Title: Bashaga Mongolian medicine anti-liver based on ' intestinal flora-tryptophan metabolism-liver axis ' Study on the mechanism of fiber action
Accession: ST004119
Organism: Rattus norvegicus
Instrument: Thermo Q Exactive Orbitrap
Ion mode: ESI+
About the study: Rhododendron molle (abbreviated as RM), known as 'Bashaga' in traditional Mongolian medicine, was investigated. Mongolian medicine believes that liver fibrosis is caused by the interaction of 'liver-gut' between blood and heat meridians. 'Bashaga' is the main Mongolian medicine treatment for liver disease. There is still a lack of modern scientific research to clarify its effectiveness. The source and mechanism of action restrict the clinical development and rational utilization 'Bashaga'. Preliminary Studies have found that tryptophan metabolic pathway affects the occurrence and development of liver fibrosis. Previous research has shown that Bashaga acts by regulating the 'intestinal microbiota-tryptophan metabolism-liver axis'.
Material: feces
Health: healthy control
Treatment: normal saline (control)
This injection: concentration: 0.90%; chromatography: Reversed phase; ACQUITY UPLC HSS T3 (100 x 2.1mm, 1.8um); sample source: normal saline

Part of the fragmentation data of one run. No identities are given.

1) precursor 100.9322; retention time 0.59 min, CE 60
peak|Ion m/z|Relative
1|55.019|5.7
2|55.055|100.0
3|56.051|3.3
4|56.966|3.4
5|58.066|14.8
6|59.050|28.9
7|59.931|37.3
8|72.045|4.2
9|72.082|3.7
10|72.938|3.0
11|73.040|4.3
12|76.934|3.3
13|83.050|28.4
14|89.003|29.4
15|90.001|4.9
16|94.945|3.5
17|98.008|39.7
18|99.006|4.3

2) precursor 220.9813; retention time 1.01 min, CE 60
peak|Ion m/z|Relative
1|118.986|14.8
2|134.999|7.4
3|136.997|100.0
4|146.981|8.4
5|155.007|45.0
6|164.992|93.0
7|192.987|39.2
8|202.971|6.7
9|220.981|90.3

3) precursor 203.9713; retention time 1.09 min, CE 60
peak|Ion m/z|Relative
1|55.055|3.3
2|55.935|4.4
3|56.050|5.3
4|56.966|3.2
5|70.066|3.1
6|84.082|100.0
7|104.061|3.7
8|105.004|3.1
9|129.102|3.6
10|136.997|8.0
11|137.998|30.1
12|149.024|3.9
13|156.008|19.3
14|164.992|5.4
15|165.993|28.8
16|193.988|15.0
17|194.945|5.2

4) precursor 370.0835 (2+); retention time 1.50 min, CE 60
peak|Ion m/z|Relative
1|55.019|8.1
2|55.055|21.3
3|56.050|10.6
4|57.034|12.4
5|61.029|6.8
6|69.034|46.9
7|70.066|27.9
8|72.938|8.2
9|73.029|7.4
10|81.034|23.8
11|82.066|8.0
12|84.082|73.1
13|85.029|100.0
14|90.948|19.2
15|95.061|6.4
16|97.029|35.1
17|101.060|11.0
18|109.029|20.0
19|110.072|28.6
20|127.039|8.1
21|130.087|6.9
22|132.958|51.2
23|144.958|8.6
24|145.049|8.1
25|150.969|10.7
26|158.974|9.0
27|174.969|24.4
28|186.969|10.1
29|196.096|7.9
30|198.969|12.1
31|234.990|20.8
32|277.001|37.4
33|334.150|6.5
34|337.023|6.1
35|352.160|28.1
36|397.348|6.4

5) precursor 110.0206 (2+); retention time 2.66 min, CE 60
peak|Ion m/z|Relative
1|72.938|18.2
2|78.000|3.8
3|87.005|100.0
4|87.506|5.7
5|88.005|5.6
6|90.948|8.5
7|96.010|24.4
8|97.010|6.7
9|98.513|6.3
10|113.964|69.6
11|115.964|5.5
12|131.975|34.0

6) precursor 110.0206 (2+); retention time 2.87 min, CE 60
peak|Ion m/z|Relative
1|72.938|19.9
2|77.999|3.1
3|87.005|100.0
4|87.506|4.2
5|90.948|10.7
6|96.010|23.0
7|98.513|5.2
8|113.964|76.9
9|131.975|29.0

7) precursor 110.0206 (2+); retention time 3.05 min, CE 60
peak|Ion m/z|Relative
1|72.938|19.2
2|77.999|3.5
3|87.005|100.0
4|87.506|5.5
5|90.948|10.7
6|96.010|25.2
7|98.513|5.3
8|113.964|72.9
9|131.975|33.2

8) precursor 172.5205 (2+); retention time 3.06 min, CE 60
peak|Ion m/z|Relative
1|55.055|4.2
2|55.935|39.0
3|65.039|16.0
4|67.936|3.6
5|68.943|24.5
6|70.066|5.4
7|71.930|100.0
8|72.938|99.7
9|89.040|3.5
10|89.940|51.0
11|90.904|16.9
12|90.948|20.5
13|92.050|37.4
14|107.951|64.3
15|109.969|19.1
16|110.060|3.4
17|113.964|42.9
18|116.050|12.7
19|117.058|3.5
20|125.961|53.8
21|127.980|11.4
22|128.951|12.3
23|130.967|48.4
24|131.975|22.8
25|133.052|16.3
26|138.009|4.9
27|146.962|4.2
28|147.015|10.8
29|148.040|56.4
30|148.977|82.2
31|149.043|4.1
32|149.941|5.4
33|154.087|4.4
34|161.012|17.8
35|161.047|12.3
36|162.055|27.3

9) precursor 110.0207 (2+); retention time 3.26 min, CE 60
peak|Ion m/z|Relative
1|72.938|19.6
2|77.999|3.6
3|87.005|100.0
4|87.507|4.2
5|90.948|10.0
6|96.010|23.8
7|98.513|6.5
8|113.964|76.0
9|131.974|27.8

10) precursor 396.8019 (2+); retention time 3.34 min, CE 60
peak|Ion m/z|Relative
1|69.071|16.8
2|79.055|11.1
3|96.081|21.6
4|97.065|3.0
5|113.108|7.2
6|114.092|100.0
7|115.095|5.1
8|209.165|7.7
9|322.249|3.1

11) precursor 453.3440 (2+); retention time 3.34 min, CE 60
peak|Ion m/z|Relative
1|69.071|17.2
2|79.055|11.5
3|96.081|25.4
4|113.108|8.7
5|114.092|100.0
6|115.095|4.0
7|209.165|10.4
8|226.191|3.7
9|228.160|5.5

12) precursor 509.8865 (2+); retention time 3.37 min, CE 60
peak|Ion m/z|Relative
1|79.055|11.9
2|96.081|29.5
3|113.108|9.6
4|114.092|100.0
5|115.095|3.6
6|209.165|11.1
7|227.176|3.3
8|228.160|3.6
